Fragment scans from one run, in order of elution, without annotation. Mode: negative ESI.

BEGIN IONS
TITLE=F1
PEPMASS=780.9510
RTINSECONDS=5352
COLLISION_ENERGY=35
762.250 100
718.580 46
744.226 41
763.362 30
685.257 29
495.256 28
537.668 26
734.610 26
481.116 25
742.946 24
434.382 23
312.192 22
750.363 21
581.192 21
721.800 20
742.320 20
493.490 19
632.206 19
540.148 19
665.608 19
736.162 18
430.954 18
END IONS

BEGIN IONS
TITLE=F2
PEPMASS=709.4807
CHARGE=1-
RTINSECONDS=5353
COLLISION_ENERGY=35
279.215 100
280.342 36
447.393 9
448.460 3
664.491 3
691.227 2
692.121 2
692.869 2
636.253 2
686.864 1
642.030 1
686.221 1
688.193 1
END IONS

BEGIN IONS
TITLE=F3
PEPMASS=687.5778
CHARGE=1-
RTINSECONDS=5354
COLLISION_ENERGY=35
641.603 100
669.287 15
625.465 8
619.019 6
670.360 6
355.000 6
307.370 4
567.044 4
633.150 4
678.024 4
627.476 3
597.202 3
667.565 3
435.982 2
629.455 2
541.632 2
343.844 2
417.961 2
638.974 2
583.078 2
651.358 2
623.042 2
END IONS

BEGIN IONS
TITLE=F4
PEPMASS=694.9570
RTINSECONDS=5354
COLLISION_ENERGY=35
631.034 100
676.246 7
651.096 5
650.268 3
632.775 3
649.394 3
609.466 3
676.921 3
581.549 2
415.106 2
594.348 2
498.992 2
672.052 2
637.028 2
691.776 2
648.091 2
586.140 2
612.650 2
279.069 2
604.464 1
433.363 1
640.761 1
END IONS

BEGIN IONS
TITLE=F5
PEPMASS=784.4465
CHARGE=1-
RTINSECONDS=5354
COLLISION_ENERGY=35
455.160 100
454.178 92
749.530 22
741.724 10
733.352 10
739.234 9
417.451 6
440.182 6
740.904 6
745.198 6
681.064 5
767.216 5
381.335 5
762.675 5
727.364 4
439.312 4
555.654 3
525.137 3
726.668 3
768.171 3
707.670 3
655.814 3
END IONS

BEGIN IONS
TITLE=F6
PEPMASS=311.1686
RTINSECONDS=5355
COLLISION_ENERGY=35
293.158 100
182.973 90
184.067 55
267.259 36
249.302 19
266.070 9
291.072 8
223.250 8
197.226 7
185.053 6
239.100 5
198.114 4
243.051 4
170.177 4
269.237 4
209.182 3
270.947 3
240.012 3
250.162 3
213.192 3
253.279 2
224.988 2
END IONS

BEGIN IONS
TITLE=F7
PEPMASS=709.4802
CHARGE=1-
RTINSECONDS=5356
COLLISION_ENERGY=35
279.230 100
280.341 32
447.273 15
448.370 3
692.383 2
664.543 2
666.007 1
691.453 1
END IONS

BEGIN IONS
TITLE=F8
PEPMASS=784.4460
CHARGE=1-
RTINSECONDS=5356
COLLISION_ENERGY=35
454.150 100
455.197 97
749.459 46
747.270 15
700.976 10
440.323 10
738.935 7
605.229 6
739.589 5
767.205 5
757.021 5
439.123 5
457.076 5
767.875 4
294.058 4
695.516 4
741.186 4
754.310 4
532.424 4
327.173 3
768.544 3
751.504 3
END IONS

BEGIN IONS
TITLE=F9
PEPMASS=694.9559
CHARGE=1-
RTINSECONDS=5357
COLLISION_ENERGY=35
631.064 100
676.205 6
677.280 4
634.381 3
279.236 3
648.590 2
415.237 2
575.057 2
563.687 2
605.159 2
651.878 2
407.736 1
433.431 1
690.819 1
650.682 1
625.542 1
369.374 1
569.440 1
635.568 1
352.979 1
551.113 1
649.961 1
END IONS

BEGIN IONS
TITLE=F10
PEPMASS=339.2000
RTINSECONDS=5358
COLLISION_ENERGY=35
183.090 100
321.169 69
295.279 54
277.343 19
184.056 10
197.117 9
281.351 5
267.175 5
239.200 5
225.275 4
322.130 4
268.307 4
198.101 4
323.302 3
271.229 3
279.279 3
211.885 3
292.108 3
226.123 2
296.192 2
276.131 2
310.750 2
END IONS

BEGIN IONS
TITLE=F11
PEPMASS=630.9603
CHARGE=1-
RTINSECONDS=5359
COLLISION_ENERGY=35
331.046 100
381.131 98
613.155 86
586.475 45
280.852 35
613.832 33
600.476 33
480.970 26
612.070 26
431.066 25
594.832 24
501.174 22
587.701 22
542.932 18
361.117 17
369.005 16
321.972 13
589.578 12
584.329 12
596.936 12
269.016 10
287.878 9
END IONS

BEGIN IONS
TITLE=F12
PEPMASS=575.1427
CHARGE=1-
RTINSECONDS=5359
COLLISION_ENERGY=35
531.047 100
501.087 17
519.049 6
557.405 4
457.192 4
243.912 4
556.397 3
555.145 3
507.316 3
225.956 2
486.856 2
529.052 2
521.577 2
565.984 2
516.789 2
292.812 1
490.986 1
512.774 1
478.250 1
318.142 1
485.871 1
439.414 1
END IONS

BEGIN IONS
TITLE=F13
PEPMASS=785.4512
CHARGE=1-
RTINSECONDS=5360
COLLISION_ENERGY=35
454.177 100
455.230 84
749.343 38
469.237 9
764.763 8
739.060 7
741.808 6
767.071 6
634.409 5
409.444 5
440.468 4
657.276 4
677.766 4
429.400 3
680.928 3
439.009 3
711.069 3
476.299 3
767.825 3
615.425 3
741.184 3
639.900 3
END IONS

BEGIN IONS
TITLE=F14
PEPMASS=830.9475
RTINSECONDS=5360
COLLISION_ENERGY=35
553.353 100
784.562 88
802.697 79
771.010 79
255.295 61
768.467 54
530.957 41
631.082 41
783.084 40
769.912 35
537.109 33
794.283 31
331.130 30
703.124 29
812.246 28
566.713 27
280.956 27
533.503 24
760.255 23
750.544 23
510.453 22
789.261 21
END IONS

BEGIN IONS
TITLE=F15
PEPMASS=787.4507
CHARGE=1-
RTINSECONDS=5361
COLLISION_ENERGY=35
456.385 100
457.253 58
751.386 23
769.153 16
749.127 12
742.190 9
454.127 9
659.166 8
766.964 7
533.959 6
455.283 6
740.495 6
440.845 6
769.799 5
762.590 5
382.083 5
746.400 5
731.490 5
588.994 4
528.979 4
525.078 4
325.115 4
END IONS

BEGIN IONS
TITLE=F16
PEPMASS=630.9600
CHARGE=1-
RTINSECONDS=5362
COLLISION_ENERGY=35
281.059 100
431.061 73
585.153 47
331.046 44
381.145 38
612.323 36
584.116 31
369.234 27
613.138 21
576.467 21
587.307 20
231.045 19
269.311 19
602.682 18
543.318 15
591.038 14
607.933 14
219.161 13
573.478 13
340.390 13
611.048 13
593.448 12
END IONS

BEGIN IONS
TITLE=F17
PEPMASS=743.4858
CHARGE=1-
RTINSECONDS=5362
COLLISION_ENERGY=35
680.951 100
508.306 37
509.358 24
507.212 19
724.785 5
727.793 4
277.044 4
726.993 4
701.254 2
415.227 2
278.317 2
413.220 2
726.185 2
693.383 2
262.201 2
539.203 2
679.650 1
545.318 1
667.257 1
548.152 1
528.940 1
699.543 1
END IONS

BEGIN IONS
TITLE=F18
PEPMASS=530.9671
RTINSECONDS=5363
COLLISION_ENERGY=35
501.091 100
513.409 63
268.993 44
495.283 43
512.441 41
471.301 37
381.246 37
434.175 35
463.368 28
470.395 28
169.077 27
331.038 26
441.390 25
479.067 23
281.091 23
487.332 23
242.993 19
494.101 17
359.236 16
457.320 15
366.092 14
418.776 14
END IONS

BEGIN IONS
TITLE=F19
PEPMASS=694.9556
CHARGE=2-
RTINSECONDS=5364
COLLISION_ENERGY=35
630.977 100
677.266 9
676.390 8
649.069 5
415.253 3
650.872 3
675.024 2
626.310 2
606.167 2
490.779 2
641.188 2
648.293 1
433.514 1
539.431 1
632.318 1
665.622 1
635.753 1
658.266 1
689.061 1
END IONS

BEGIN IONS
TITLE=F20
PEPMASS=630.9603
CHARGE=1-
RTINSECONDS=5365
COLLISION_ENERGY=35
281.002 100
331.049 89
584.174 56
613.267 47
381.179 44
431.106 35
595.396 29
584.897 25
612.300 23
503.376 22
369.049 21
559.387 21
557.315 20
500.484 20
473.302 19
219.038 19
571.646 16
611.049 16
413.501 16
516.902 14
433.503 14
231.075 14
END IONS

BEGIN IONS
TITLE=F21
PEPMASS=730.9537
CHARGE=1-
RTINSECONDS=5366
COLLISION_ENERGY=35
280.878 100
684.202 41
650.880 39
583.108 37
241.090 37
481.170 33
331.195 32
643.190 32
430.928 30
656.878 27
692.549 24
390.945 20
536.464 20
381.112 19
719.686 19
670.668 19
713.242 19
712.124 18
685.131 17
663.041 16
218.934 16
644.967 14
END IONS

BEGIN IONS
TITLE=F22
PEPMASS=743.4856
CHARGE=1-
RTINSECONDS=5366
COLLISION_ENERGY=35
681.041 100
508.365 37
509.342 36
507.534 24
255.222 8
416.453 4
538.581 4
413.317 3
277.146 3
726.303 3
439.448 2
488.343 2
725.112 2
665.036 2
375.298 2
689.361 2
683.410 1
687.635 1
560.357 1
355.413 1
657.306 1
699.208 1
END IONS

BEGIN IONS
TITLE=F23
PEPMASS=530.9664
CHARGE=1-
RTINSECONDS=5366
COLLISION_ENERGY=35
512.326 100
513.339 89
281.022 73
331.048 70
487.098 41
269.193 38
331.914 35
471.234 34
434.367 32
395.413 29
432.987 26
469.658 24
443.532 20
482.355 19
494.416 19
515.880 17
393.092 17
169.066 17
425.231 16
514.035 16
450.487 14
474.961 14
END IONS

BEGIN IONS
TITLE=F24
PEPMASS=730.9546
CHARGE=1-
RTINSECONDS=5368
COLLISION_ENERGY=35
281.136 100
530.965 93
318.885 62
431.228 62
713.783 60
697.472 58
684.544 57
583.549 47
662.739 47
643.121 46
268.989 43
687.243 33
480.992 32
705.633 31
412.094 29
218.831 28
407.159 28
539.952 27
515.435 26
594.696 26
703.248 24
671.791 23
END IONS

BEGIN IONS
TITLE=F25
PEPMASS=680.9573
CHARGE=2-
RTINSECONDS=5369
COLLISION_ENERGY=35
662.610 100
481.279 91
330.965 82
295.346 63
663.583 63
546.744 61
637.214 61
524.146 60
319.083 56
644.569 53
607.457 53
479.554 53
636.270 47
380.960 39
533.383 37
634.059 37
563.508 36
472.202 33
279.401 33
251.317 32
490.218 31
606.757 30
END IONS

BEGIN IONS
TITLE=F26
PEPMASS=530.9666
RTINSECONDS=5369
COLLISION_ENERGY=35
281.048 100
331.009 88
513.473 72
512.457 66
463.078 45
484.780 35
494.126 35
241.121 33
471.493 29
381.009 26
468.393 21
514.899 20
201.091 17
479.119 16
487.552 15
486.423 15
415.316 14
470.657 14
216.774 14
254.895 13
301.093 13
324.984 13
END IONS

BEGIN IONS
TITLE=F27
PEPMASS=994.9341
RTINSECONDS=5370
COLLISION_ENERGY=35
930.973 100
951.248 26
977.565 14
837.227 7
929.658 5
971.319 5
514.314 4
314.856 4
711.907 4
974.736 3
END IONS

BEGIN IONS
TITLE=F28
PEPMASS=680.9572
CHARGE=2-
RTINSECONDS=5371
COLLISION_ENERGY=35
662.643 100
275.144 46
597.030 37
649.312 29
663.782 29
281.146 28
273.089 26
601.514 21
634.804 20
524.243 18
600.843 18
531.042 18
481.059 17
331.133 16
659.313 14
544.754 13
665.715 13
231.326 13
646.900 13
553.538 12
612.917 12
219.028 12
END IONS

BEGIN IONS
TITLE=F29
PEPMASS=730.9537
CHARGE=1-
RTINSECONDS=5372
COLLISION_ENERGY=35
281.113 100
712.570 93
721.712 79
713.337 55
531.049 50
480.259 49
684.307 44
707.647 43
279.284 40
581.747 36
477.443 30
481.046 30
331.240 29
403.193 28
641.485 27
663.241 25
702.277 24
491.237 23
715.533 23
431.155 22
692.213 22
628.864 20
END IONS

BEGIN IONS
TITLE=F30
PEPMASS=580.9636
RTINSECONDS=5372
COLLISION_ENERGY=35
562.357 100
563.530 42
536.362 38
318.979 27
519.979 23
475.559 21
331.215 19
517.980 18
535.179 17
281.118 17
537.369 15
381.189 14
497.041 13
492.197 13
493.560 13
545.544 11
534.326 11
544.902 11
507.328 11
461.508 10
547.992 9
481.175 8
END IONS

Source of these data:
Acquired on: LTQ-FT (Thermo Fisher Scientific)
Sample: blank injection
Study: LC-MS analysis of parsley
